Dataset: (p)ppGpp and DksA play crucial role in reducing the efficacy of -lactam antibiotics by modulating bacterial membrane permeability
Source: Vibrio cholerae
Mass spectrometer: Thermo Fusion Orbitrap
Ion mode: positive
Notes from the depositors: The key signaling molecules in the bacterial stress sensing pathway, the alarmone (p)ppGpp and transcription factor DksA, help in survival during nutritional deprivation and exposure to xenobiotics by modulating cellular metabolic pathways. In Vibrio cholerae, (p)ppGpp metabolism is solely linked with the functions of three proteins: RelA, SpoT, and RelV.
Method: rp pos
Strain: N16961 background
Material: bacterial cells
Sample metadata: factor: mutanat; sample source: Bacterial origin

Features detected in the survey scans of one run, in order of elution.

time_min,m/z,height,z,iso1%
7.93,185.1173,8.9e3,-,-
7.93,185.0807,7.3e3,-,-
7.93,213.1485,5.8e3,-,-
7.93,195.1380,5.2e3,-,-
7.93,151.0747,4.5e3,-,-
7.96,129.0303,1.9e4,-,-
7.96,207.0992,1.9e4,-,-
7.96,443.2867,1.8e4,-,-
7.96,680.3345,1.7e4,-,-
7.96,225.1112,1.1e4,-,-
7.96,179.1060,9.6e3,-,-
7.96,503.2714,9.6e3,-,-
7.96,253.2164,8.6e3,-,-
7.96,271.1177,8.1e3,-,-
7.96,235.1541,6.5e3,-,-
7.96,82.9450,5.6e3,-,-
7.99,544.2994,3.5e4,-,-
7.99,823.3738,3.3e4,-,-
7.99,439.2916,1.6e4,-,-
7.99,247.0941,1.3e4,-,-
7.99,165.0911,1.1e4,-,-
8.02,394.1974,2.1e4,-,-
8.02,141.0910,1.7e4,-,-
8.02,329.1572,7.7e3,-,-
8.02,88.0839,7.3e3,-,-
8.02,621.6995,7.0e3,-,-
8.02,144.9482,6.0e3,-,-
8.02,134.0380,5.4e3,-,-
8.02,159.1016,5.3e3,-,-
8.02,216.1287,4.9e3,-,-
8.02,219.0276,4.3e3,-,-
8.05,162.9914,2.9e4,-,-
8.05,191.1043,1.8e4,-,-
8.05,347.2041,1.8e4,-,-
8.05,120.0198,8.4e3,-,-
8.05,405.1247,4.6e3,-,-
8.08,358.2701,2.4e4,-,-
8.08,148.9758,1.5e4,-,-
8.08,866.3855,1.0e4,-,-
8.08,592.3008,9.4e3,-,-
8.08,788.4216,8.0e3,-,-
8.08,179.1057,5.5e3,-,-
8.08,192.0084,5.0e3,-,-
8.11,299.1491,2.4e4,-,-
8.11,149.0962,1.3e4,-,-
8.11,71.0493,5.5e3,-,-
8.11,153.0070,5.3e3,-,-
8.11,151.0965,5.0e3,-,-
8.11,282.2792,4.7e3,-,-
8.11,129.0547,3.9e3,-,-
8.14,167.1043,3.9e4,-,-
8.14,693.3675,3.2e4,-,-
8.14,381.7266,1.5e4,-,-
8.14,181.0836,1.0e4,-,-
8.17,244.2272,1.4e4,-,-
8.17,288.2251,7.2e3,-,-
8.17,206.0667,4.7e3,-,-
8.17,253.2527,4.5e3,-,-
8.17,108.0809,4.0e3,-,-
8.20,241.2037,3.6e4,-,-
8.20,164.1047,1.5e4,-,-
8.20,205.0836,1.3e4,-,-
8.20,103.9782,1.0e4,-,-
8.20,542.8081,8.9e3,-,-
8.20,149.9975,6.2e3,-,-
8.20,84.0445,4.4e3,-,-
8.23,273.1672,1.8e4,-,-
8.23,538.3602,1.7e4,-,-
8.23,625.0148,1.5e4,-,-
8.23,545.3169,9.8e3,-,-
8.23,142.9494,6.3e3,-,-
8.23,313.2141,4.9e3,-,-
8.23,169.0471,4.6e3,-,-
8.26,89.0598,3.0e4,-,-
8.26,593.3660,2.6e4,-,-
8.26,247.0853,2.1e4,-,-
8.26,229.0505,1.9e4,-,-
8.26,567.2991,1.4e4,-,-
8.26,564.8214,1.1e4,-,-
8.26,205.0472,9.4e3,-,-
8.26,155.0703,4.4e3,-,-
8.29,191.1043,3.5e4,-,-
8.29,709.3619,3.3e4,-,-
8.29,123.1169,3.0e4,-,-
8.29,125.0962,2.8e4,-,-
8.29,151.1118,2.7e4,-,-
8.29,589.3118,1.4e4,-,-
8.29,107.0856,1.3e4,-,-
8.29,133.1013,1.2e4,-,-
8.32,455.3229,2.6e4,-,-
8.32,791.8787,2.2e4,-,-
8.32,223.0943,2.0e4,-,-
8.32,611.3254,1.9e4,-,-
8.32,447.7658,1.5e4,-,-
8.32,589.3432,1.4e4,-,-
8.32,475.2917,1.0e4,-,-
8.35,217.1435,3.2e4,-,-
8.35,696.5384,3.0e4,-,-
8.35,203.1278,2.5e4,-,-
8.35,189.1122,2.5e4,-,-
8.35,630.8606,1.7e4,-,-
8.35,171.1016,1.5e4,-,-
8.35,633.3384,1.2e4,2,101
8.35,205.0859,1.1e4,-,-
8.35,163.0606,6.3e3,-,-
8.35,335.1104,4.5e3,-,-
8.38,171.1492,3.7e4,-,-
8.38,681.8360,2.9e4,-,-
8.38,611.3562,1.9e4,-,-
8.38,655.3513,1.9e4,-,-
8.38,136.0216,1.7e4,-,-
8.38,652.8739,1.6e4,2,69
8.38,633.8711,1.1e4,-,-
8.38,159.9823,9.6e3,-,-
8.38,181.0712,9.5e3,-,-
8.38,257.2476,7.6e3,-,-
8.38,127.9794,6.4e3,-,-
8.38,137.0296,5.1e3,-,-
8.38,201.1122,4.9e3,-,-
8.41,227.1254,3.5e4,-,-
8.41,570.3268,2.3e4,2,53
8.41,136.9896,2.1e4,-,-
8.41,674.8866,1.7e4,-,-
8.41,677.3645,1.4e4,-,-
8.41,655.3826,1.3e4,-,-
8.41,209.1173,1.0e4,-,-
8.41,305.2687,9.0e3,-,-
8.41,158.0125,4.7e3,-,-
8.44,306.2639,3.5e4,-,-
8.44,699.3776,9.3e3,2,76
8.44,105.0398,8.2e3,-,-
8.44,163.9876,6.1e3,-,-
8.44,212.0530,5.8e3,-,-
8.47,677.3959,1.6e4,-,-
8.47,718.9133,1.5e4,-,-
8.47,868.6366,1.1e4,-,-
8.47,191.9721,1.0e4,-,-
8.47,195.1016,5.4e3,-,-
8.50,163.0754,3.7e4,-,-
8.50,699.4089,1.1e4,-,-
8.50,166.0355,9.8e3,-,-
8.50,503.2658,8.3e3,-,-
8.50,159.9692,8.3e3,-,-
8.50,229.1414,8.3e3,-,-
8.50,121.0165,8.2e3,-,-
8.50,116.0530,6.3e3,-,-
8.50,221.1166,5.5e3,-,-
8.50,103.0065,4.2e3,-,-
8.52,180.0512,2.6e4,-,-
8.52,868.4364,1.5e4,-,-
8.52,868.2364,1.0e4,-,-
8.52,516.2887,9.7e3,-,-
8.52,455.1314,7.5e3,-,-
8.52,177.0071,7.0e3,-,-
8.52,216.1288,6.2e3,-,-
8.52,132.0656,6.2e3,-,-
8.52,177.0894,6.1e3,-,-
8.52,104.0788,6.1e3,-,-
8.52,237.1117,5.3e3,-,-
8.52,464.1437,5.3e3,-,-
8.52,209.0784,5.1e3,-,-
8.52,88.9686,4.7e3,-,-
8.55,104.9635,1.8e4,-,-
8.55,130.9630,1.8e4,-,-
8.55,405.2462,1.5e4,-,-
8.55,996.5002,1.4e4,3,213
8.55,250.2014,4.6e3,-,-
8.55,277.1047,4.5e3,-,-
8.58,471.1263,2.0e4,-,-
8.58,375.1831,6.7e3,-,-
8.58,199.1328,6.3e3,-,-
8.58,178.9638,4.8e3,-,-
8.58,277.9221,4.7e3,-,-
8.61,101.0962,3.3e4,-,-
8.61,191.1043,2.4e4,-,-
8.61,202.0331,1.6e4,-,-
8.61,175.0754,1.3e4,-,-
8.61,251.1252,1.2e4,-,-
8.61,257.0784,8.7e3,-,-
8.61,235.0958,5.7e3,-,-
8.64,269.2113,1.1e4,-,-
8.64,256.2635,1.1e4,-,-
8.64,225.1484,6.2e3,-,-
8.64,128.0707,5.9e3,-,-
8.64,144.9482,4.9e3,-,-
8.64,151.0965,4.8e3,-,-
8.67,317.1411,3.4e4,-,-
8.67,139.0754,2.8e4,-,-
8.67,140.9525,1.2e4,-,-
8.67,154.9557,1.1e4,-,-
8.67,284.2666,7.3e3,-,-
8.67,294.2906,6.4e3,-,-
8.67,150.0156,5.1e3,-,-
8.67,229.1436,4.6e3,-,-
8.70,259.1027,3.3e4,-,-
8.70,145.1224,2.6e4,-,-
8.70,178.1227,1.9e4,-,-
8.70,251.1642,9.6e3,-,-
8.70,144.9809,6.4e3,-,-
8.70,100.0758,6.2e3,-,-
8.70,277.0959,5.3e3,-,-
8.70,158.9631,5.2e3,-,-
8.73,759.1832,3.3e4,1,41
8.73,309.2272,1.3e4,-,-
8.73,331.2092,1.3e4,-,-
8.73,333.3000,1.1e4,-,-
8.76,266.1387,3.8e4,-,-
8.76,203.1067,2.4e4,-,-
8.76,195.0992,1.7e4,-,-
8.76,217.1435,1.2e4,-,-
8.76,203.1278,9.6e3,-,-
8.76,142.9494,7.2e3,-,-
8.76,237.1487,7.0e3,-,-
8.76,151.9746,4.6e3,-,-
8.79,235.1540,3.2e4,-,-
8.79,141.9587,2.8e4,-,-
8.79,207.1591,1.4e4,-,-
8.79,175.9852,9.6e3,-,-
8.79,335.1102,8.7e3,-,-
8.79,173.9849,8.5e3,-,-
8.79,133.9617,7.7e3,-,-
8.82,107.9669,3.4e4,-,-
8.82,261.1097,3.2e4,-,-
8.82,278.2690,2.2e4,-,-
8.82,239.1279,1.4e4,-,-
8.82,151.0753,1.4e4,-,-
8.82,205.1200,1.3e4,-,-
8.82,442.3010,9.5e3,-,-
8.82,311.2559,8.4e3,-,-
8.82,221.1163,7.6e3,-,-
8.82,183.1016,7.3e3,-,-
8.82,172.9787,6.6e3,-,-
8.82,75.0442,5.5e3,-,-
8.85,157.0836,3.3e4,-,-
8.85,214.0896,2.4e4,-,-
8.85,179.1067,2.2e4,-,-
8.85,177.0910,1.6e4,-,-
8.85,291.1202,1.5e4,-,-
8.85,125.9863,1.5e4,-,-
8.85,140.0319,1.1e4,-,-
8.85,228.2322,1.0e4,-,-
8.85,131.9614,1.0e4,-,-
8.85,423.1416,7.0e3,-,-
8.85,247.0937,4.6e3,-,-
8.88,183.0992,3.3e4,-,-
8.88,184.0581,3.3e4,-,-
8.88,219.0991,3.2e4,-,-
8.88,155.1067,2.6e4,-,-
8.88,197.1172,2.5e4,-,-
8.88,294.1701,1.6e4,-,-
8.88,181.1223,1.3e4,-,-
8.88,130.0864,7.1e3,-,-
8.88,299.2468,5.1e3,-,-
8.91,290.2690,3.9e4,-,-
8.91,293.1358,2.0e4,-,-
8.91,205.9877,1.9e4,-,-
8.91,177.0889,1.6e4,-,-
8.91,165.0910,1.0e4,-,-
8.91,263.1251,9.2e3,-,-
8.91,117.9894,7.8e3,-,-
8.91,158.0125,6.5e3,-,-
8.91,449.1140,5.0e3,-,-
8.94,214.1802,3.6e4,-,-
8.94,401.1596,3.5e4,-,-
8.94,167.1067,2.7e4,-,-
8.94,185.1173,2.7e4,-,-
8.94,205.1435,2.6e4,-,-
8.94,87.0442,1.8e4,-,-
8.94,215.1642,1.4e4,-,-
8.94,81.0172,7.0e3,-,-
8.94,365.1056,6.5e3,-,-
8.94,229.1435,6.4e3,-,-
8.94,259.2268,6.1e3,-,-
8.94,421.3223,5.8e3,-,-
8.94,429.0887,4.9e3,-,-
8.94,86.0602,4.5e3,-,-
8.97,441.1521,3.9e4,-,-
8.97,431.1890,3.5e4,-,-
8.97,183.1362,2.7e4,-,-
8.97,455.1314,1.9e4,-,-
8.97,217.1199,1.8e4,-,-
8.97,144.1383,1.5e4,-,-
8.97,277.1045,1.0e4,-,-
8.97,137.0962,9.4e3,-,-
8.97,197.1148,9.4e3,-,-
8.97,185.0807,8.6e3,-,-
8.97,136.1050,7.4e3,-,-
8.97,223.1331,7.0e3,-,-
8.97,257.0784,6.8e3,-,-
8.97,223.0953,5.7e3,-,-
8.97,154.9647,5.4e3,-,-
9.00,419.1701,2.3e4,-,-
9.00,283.1178,1.7e4,-,-
9.00,186.2216,1.5e4,-,-
9.00,285.1912,1.5e4,-,-
9.00,275.1253,1.3e4,-,-
9.00,235.1303,1.0e4,-,-
9.00,225.1485,9.7e3,-,-
9.00,271.1305,7.8e3,-,-
9.00,133.9589,7.4e3,-,-
9.00,173.0788,7.1e3,-,-
9.00,218.0280,6.5e3,-,-
9.00,282.2792,6.2e3,-,-
9.00,151.0754,5.9e3,-,-
9.00,137.0296,5.7e3,-,-
9.03,275.0890,3.6e4,-,-
9.03,167.1067,2.6e4,-,-
9.03,203.1066,2.3e4,-,-
9.03,734.1937,2.2e4,-,-
9.03,207.0628,8.4e3,-,-
9.03,216.1288,6.6e3,-,-
9.03,122.9295,5.7e3,-,-
9.06,163.0795,1.9e4,-,-
9.06,307.1158,1.3e4,-,-
9.06,151.0452,1.1e4,-,-
9.06,189.0888,9.5e3,-,-
9.06,563.1617,9.1e3,-,-
9.06,162.9737,7.4e3,-,-
9.06,307.1516,7.3e3,-,-
9.06,175.1329,6.1e3,-,-
9.06,142.0350,5.8e3,-,-
9.09,239.1252,3.4e4,-,-
9.09,209.1537,2.0e4,-,-
9.09,273.2425,1.3e4,-,-
9.09,351.2491,1.1e4,-,-
9.09,269.2112,9.0e3,-,-
9.09,127.9794,5.9e3,-,-
9.12,169.1223,2.2e4,-,-
9.12,80.9480,2.1e4,-,-
9.12,179.1043,1.7e4,-,-
9.12,367.2691,1.6e4,-,-
9.12,310.2069,1.5e4,-,-
9.12,163.1118,8.4e3,-,-
9.12,198.0373,5.7e3,-,-
9.12,143.9969,4.9e3,-,-
9.15,163.0390,2.9e4,-,-
9.15,181.0495,2.2e4,-,-
9.15,231.0997,8.7e3,-,-
9.15,303.1204,6.2e3,-,-
9.15,332.2796,6.0e3,-,-
9.15,100.1122,5.8e3,-,-
9.15,143.9591,5.8e3,-,-
9.18,284.2277,3.5e4,-,-
9.18,441.2977,3.4e4,-,-
9.18,191.1642,3.2e4,-,-
9.18,279.1203,2.2e4,-,-
9.18,115.1118,2.2e4,-,-
9.18,139.0754,1.7e4,-,-
9.18,251.1282,1.5e4,-,-
9.18,225.1484,1.5e4,-,-
9.18,305.1360,1.5e4,-,-
9.18,442.1555,1.3e4,-,-
9.18,183.1380,1.2e4,-,-
9.18,237.1489,1.0e4,-,-
9.18,265.1415,9.9e3,-,-
9.18,253.1796,6.8e3,-,-
9.18,441.2099,6.3e3,-,-
9.18,449.1142,6.1e3,-,-
9.18,315.1568,6.1e3,-,-
9.18,449.3603,5.1e3,-,-
9.21,226.1802,3.4e4,-,-
9.21,401.1597,2.7e4,-,-
9.21,193.1223,2.5e4,-,-
9.21,88.9911,9.5e3,-,-
9.21,231.1356,7.5e3,-,-
9.21,215.1045,7.3e3,-,-
9.21,478.1469,6.0e3,-,-
9.23,219.1355,3.4e4,-,-
9.23,197.1536,3.2e4,-,-
9.23,209.1148,3.0e4,-,-
9.23,243.1955,2.7e4,-,-
9.23,206.1023,1.3e4,-,-
9.23,187.1329,1.1e4,-,-
9.23,233.1174,8.4e3,-,-
9.23,288.1806,7.6e3,-,-
9.23,178.9460,4.7e3,-,-
9.26,299.1248,1.5e4,-,-
9.26,94.0653,1.1e4,-,-
9.26,185.0961,9.7e3,-,-
9.26,484.2753,8.2e3,-,-
9.29,253.0835,2.9e4,-,-
9.29,179.1431,2.7e4,-,-
9.29,121.1013,1.0e4,-,-
9.29,243.1356,9.1e3,-,-
9.29,241.1799,8.4e3,-,-
9.32,223.1330,3.4e4,-,-
9.32,482.3243,2.8e4,1,29
9.32,217.1199,2.6e4,-,-
9.32,245.1148,2.6e4,-,-
9.32,261.1460,2.5e4,-,-
9.32,505.2537,1.5e4,-,-
9.32,357.1471,1.1e4,-,-
9.32,353.2298,1.1e4,-,-
9.32,199.1326,9.5e3,-,-
9.32,201.1485,8.3e3,-,-
9.32,207.1380,7.9e3,-,-
9.32,207.1363,7.8e3,-,-
9.32,736.5124,7.7e3,-,-
9.32,233.0769,6.7e3,-,-
9.35,150.1125,2.9e4,-,-
